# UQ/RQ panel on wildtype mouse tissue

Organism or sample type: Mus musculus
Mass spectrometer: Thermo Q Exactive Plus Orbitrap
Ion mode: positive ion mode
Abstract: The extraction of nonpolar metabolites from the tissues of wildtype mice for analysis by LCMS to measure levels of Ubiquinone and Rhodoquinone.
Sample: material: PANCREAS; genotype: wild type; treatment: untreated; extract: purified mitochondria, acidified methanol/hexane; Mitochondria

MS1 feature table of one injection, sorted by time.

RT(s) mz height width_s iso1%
57 820.600 4.4e4 5 -
57 854.588 4.0e4 13 -
57 929.577 2.6e4 5 -
57 884.536 2.4e4 2 -
58 702.537 2.7e4 5 -
58 806.567 3.7e4 1 -
58 861.535 3.4e4 7 -
58 882.598 2.2e4 1 -
59 932.520 2.5e4 1 89
59 805.558 2.2e4 24 -
59 864.565 4.1e4 2 -
59 892.461 2.4e4 5 -
60 815.681 5.3e4 12 -
60 878.572 4.1e4 3 -
60 881.592 3.3e4 7 -
60 872.570 2.7e4 2 -
60 886.557 3.7e4 2 -
60 778.562 3.2e4 16 -
61 834.244 2.6e4 7 -
61 932.506 2.5e4 3 -
61 733.551 4.9e4 3 -
61 774.620 3.7e4 2 -
61 929.598 2.6e4 2 -
62 722.502 5.5e4 5 48
62 933.532 2.5e4 13 58
62 930.590 2.2e4 6 -
62 852.507 3.7e4 2 -
62 822.476 2.6e4 5 59
62 610.182 3.5e4 204 -
62 864.563 4.1e4 9 -
62 774.603 3.5e4 3 -
62 861.538 2.8e4 6 -
62 788.736 2.6e4 5 -
63 678.477 5.7e4 5 42
63 702.537 2.4e4 3 -
63 881.618 3.1e4 4 -
63 929.584 3.0e4 1 -
63 856.512 2.7e4 2 -
63 878.564 3.7e4 2 -
63 932.514 2.7e4 5 -
